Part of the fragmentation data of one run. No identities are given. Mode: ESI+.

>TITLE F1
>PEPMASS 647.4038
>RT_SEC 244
m/z (Th)	RA
89.060	121
133.084	63
177.110	43
210.118	52
215.128	999
216.130	184
221.138	56
259.153	204
303.180	160
304.180	56
347.210	60
567.330	40
611.363	139
629.369	144
630.388	61
644.012	58
645.024	48
647.404	198

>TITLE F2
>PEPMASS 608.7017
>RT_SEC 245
m/z (Th)	RA
80.055	162
87.042	184
89.058	695
111.073	78
113.060	68
133.084	999
146.094	274
147.064	67
155.099	138
166.089	147
177.109	544
188.103	86
199.125	119
221.104	65
221.140	128
222.138	71
243.143	90
285.847	65
287.682	86
309.191	74
605.275	75
606.034	86

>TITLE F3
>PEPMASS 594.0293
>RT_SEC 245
m/z (Th)	RA
87.042	104
89.058	705
102.066	135
112.072	84
124.080	147
133.085	999
135.084	87
146.084	152
166.094	149
168.104	116
175.082	101
177.109	332
209.093	104
221.135	159
243.150	135
254.148	89
265.163	171
337.915	91
368.147	91
527.657	120
537.271	116
586.841	89

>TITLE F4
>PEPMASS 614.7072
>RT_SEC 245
m/z (Th)	RA
87.043	280
89.058	302
90.064	111
102.067	199
124.080	101
133.084	999
144.073	267
146.094	304
155.096	133
177.111	291
188.103	162
190.122	170
199.123	109
210.112	125
221.140	116
232.132	151
254.141	157
309.187	188
329.069	98
386.214	92
611.331	109
613.190	205

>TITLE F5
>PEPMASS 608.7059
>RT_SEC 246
m/z (Th)	RA
80.053	168
87.041	229
89.056	336
102.064	135
113.969	118
124.081	568
133.085	999
146.092	289
155.093	168
164.105	145
168.102	205
177.112	299
180.106	114
221.138	491
243.145	215
265.147	121
267.187	138
303.174	161
346.087	158
534.571	124
606.669	124
606.794	124

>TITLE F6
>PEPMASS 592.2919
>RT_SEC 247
m/z (Th)	RA
89.057	263
124.077	108
133.085	114
145.099	95
146.090	168
168.104	125
173.130	130
200.130	100
221.131	100
222.125	100
255.206	257
387.261	152
405.268	125
412.315	97
434.303	127
485.250	97
532.272	566
533.274	295
534.275	268
562.321	100
575.280	114
592.293	999

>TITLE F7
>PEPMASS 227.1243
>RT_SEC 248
m/z (Th)	RA
107.084	144
109.060	41
141.957	46
167.104	70
186.958	48
207.013	67
207.117	63
210.156	53
221.034	53
227.124	999

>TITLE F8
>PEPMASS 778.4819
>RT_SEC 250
m/z (Th)	RA
89.059	158
117.087	184
125.099	73
133.084	258
215.129	611
216.129	149
243.144	70
259.155	412
293.051	73
303.176	87
347.220	124
391.229	83
405.671	77
433.273	81
436.253	77
455.280	81
662.372	75
720.258	75
751.741	70
761.458	98
762.451	73
778.485	999

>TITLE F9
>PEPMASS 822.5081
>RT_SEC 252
m/z (Th)	RA
133.084	86
134.086	83
169.122	70
177.110	183
215.128	999
216.128	81
223.115	89
259.150	128
260.157	78
307.123	73
347.220	120
348.218	83
387.093	94
391.253	115
475.242	70
669.300	117
782.249	86
792.180	99
802.062	102
805.471	99
820.404	76
822.511	652

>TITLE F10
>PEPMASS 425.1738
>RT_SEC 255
m/z (Th)	RA
92.049	90
121.071	83
147.112	109
163.112	96
184.138	106
207.092	157
215.077	125
215.122	160
243.159	118
264.129	93
305.134	115
306.154	96
307.102	112
313.202	135
324.241	93
349.182	86
354.236	86
365.151	183
371.083	102
404.016	96
407.289	122
425.178	999

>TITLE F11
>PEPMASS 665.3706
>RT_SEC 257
m/z (Th)	RA
87.043	77
146.093	79
155.109	73
158.092	93
173.122	65
177.117	133
231.144	59
250.953	57
252.085	52
277.093	46
305.079	55
319.861	54
349.076	59
360.092	52
432.157	50
568.788	55
573.031	63
593.993	48
605.343	63
622.021	48
640.526	50
665.371	999

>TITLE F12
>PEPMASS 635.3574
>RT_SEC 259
m/z (Th)	RA
124.083	261
131.070	132
133.079	270
155.095	181
159.099	126
168.107	151
177.107	194
183.050	101
193.110	98
199.130	547
263.089	98
309.172	101
347.192	98
371.211	117
544.115	101
547.324	105
556.751	105
575.310	141
579.096	126
629.386	105
633.279	111
635.355	999

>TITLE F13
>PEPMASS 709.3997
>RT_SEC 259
m/z (Th)	RA
89.059	56
121.097	60
177.087	54
188.100	51
256.158	58
351.302	82
451.135	56
476.002	58
507.292	66
526.073	68
559.421	54
565.279	60
568.220	51
602.179	51
625.396	54
650.357	66
652.341	54
659.190	68
691.749	109
706.199	51
707.258	87
709.400	999

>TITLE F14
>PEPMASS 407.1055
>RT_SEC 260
m/z (Th)	RA
78.033	77
106.027	559
124.038	999
125.040	71
229.059	46
407.106	105

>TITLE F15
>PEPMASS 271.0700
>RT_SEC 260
m/z (Th)	RA
78.033	153
106.027	603
124.037	999
125.040	65
229.057	52
271.071	130

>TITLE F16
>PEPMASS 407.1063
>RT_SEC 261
m/z (Th)	RA
78.033	80
106.027	571
124.038	999
125.041	74
407.107	130

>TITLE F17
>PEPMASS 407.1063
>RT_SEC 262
m/z (Th)	RA
78.033	86
106.027	616
107.030	46
124.038	999
125.041	67
229.060	42
407.105	131

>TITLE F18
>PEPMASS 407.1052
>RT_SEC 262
m/z (Th)	RA
78.033	73
106.027	569
124.038	999
125.040	72
229.059	40
407.107	108

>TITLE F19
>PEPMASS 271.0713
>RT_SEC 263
m/z (Th)	RA
78.034	189
106.026	517
124.038	999
151.110	63
271.069	140

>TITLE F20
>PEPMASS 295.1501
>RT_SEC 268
m/z (Th)	RA
113.094	21
119.082	28
131.052	25
135.075	23
135.117	52
149.090	20
153.050	26
153.121	98
154.128	31
188.922	24
199.186	20
213.140	51
214.101	33
233.108	23
235.127	143
236.128	32
238.184	24
242.090	28
269.001	20
286.046	47
293.144	25
295.149	999

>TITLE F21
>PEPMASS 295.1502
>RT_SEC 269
m/z (Th)	RA
96.090	35
107.084	37
111.115	49
151.112	27
153.123	52
156.136	36
161.005	33
182.098	40
194.010	36
214.127	39
219.119	32
226.047	37
235.127	143
250.938	32
255.072	30
257.916	46
268.960	36
278.221	36
279.178	35
293.137	79
293.172	29
295.148	999

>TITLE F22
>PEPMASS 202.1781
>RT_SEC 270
m/z (Th)	RA
89.959	54
143.963	67
158.959	67
172.096	84
174.184	334
181.076	74
184.169	74
202.177	999

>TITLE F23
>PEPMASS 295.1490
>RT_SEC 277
m/z (Th)	RA
90.972	47
91.052	58
119.079	84
119.089	89
123.041	44
158.984	62
161.009	73
173.087	60
177.100	80
177.131	62
193.110	47
233.195	44
235.130	38
236.096	38
236.124	102
242.202	55
266.944	62
283.160	40
295.150	999

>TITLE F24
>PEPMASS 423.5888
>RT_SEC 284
m/z (Th)	RA
78.029	75
79.051	42
80.048	53
96.043	62
106.027	436
107.030	168
118.071	48
121.101	51
124.038	999
140.995	58
163.099	50
172.008	51
201.928	43
336.069	48
337.073	61
345.095	53
348.245	42
362.681	51

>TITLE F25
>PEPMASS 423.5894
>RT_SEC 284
m/z (Th)	RA
80.040	50
80.058	50
81.069	47
106.027	871
107.048	47
124.037	999
125.050	72
157.022	46
169.123	43
185.074	44
202.055	60
213.150	43
229.058	153
239.192	52
304.158	53
345.089	217
372.119	53
380.022	46
381.159	58
383.117	55
394.228	47
421.179	73

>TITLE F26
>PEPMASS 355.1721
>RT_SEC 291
m/z (Th)	RA
87.042	60
97.064	106
107.083	75
109.063	54
157.084	87
166.036	72
167.065	97
173.078	100
187.051	63
196.048	97
203.108	72
234.992	87
250.047	81
268.976	81
289.177	109
295.147	121
303.067	106
346.907	118
353.192	78
353.225	166
353.264	75
355.169	999

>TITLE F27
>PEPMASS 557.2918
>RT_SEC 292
m/z (Th)	RA
81.063	46
102.067	48
103.074	48
117.090	104
131.080	46
169.119	55
187.123	51
221.144	53
229.198	55
233.171	55
254.138	51
282.175	60
329.112	46
360.694	65
375.187	58
395.171	65
437.221	112
483.052	48
504.714	48
536.030	56
555.240	46
557.293	999

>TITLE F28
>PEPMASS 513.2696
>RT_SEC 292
m/z (Th)	RA
131.065	169
147.121	69
151.105	75
164.093	72
177.107	95
233.031	89
250.929	69
304.161	66
337.233	109
408.194	69
413.143	72
426.209	155
437.260	92
443.225	80
461.224	304
477.146	77
479.279	75
489.225	115
490.223	123
490.356	69
495.585	103
513.268	999

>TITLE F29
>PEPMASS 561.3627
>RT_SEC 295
m/z (Th)	RA
81.067	82
91.048	49
146.092	143
190.035	49
207.089	49
234.140	82
283.136	59
303.102	59
343.131	55
357.716	74
395.280	57
440.266	88
445.205	57
462.872	53
481.271	68
502.307	68
503.227	68
554.371	51
558.288	70
558.553	74
559.309	88
561.363	999

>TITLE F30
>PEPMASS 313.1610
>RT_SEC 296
m/z (Th)	RA
83.085	80
91.055	75
93.065	67
95.011	57
95.087	98
97.062	65
105.071	49
109.089	59
140.894	52
151.115	75
159.010	101
159.115	52
191.120	88
193.116	59
195.046	57
239.169	44
250.940	62
257.190	103
311.173	41
313.159	999

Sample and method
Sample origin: Homo sapiens
Mass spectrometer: maXis impact HD
Method: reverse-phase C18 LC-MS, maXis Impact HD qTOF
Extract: 90% ethanol-water
Material: stool (fecal swab)
Title: American Gut Phase 1 - Metabolomics
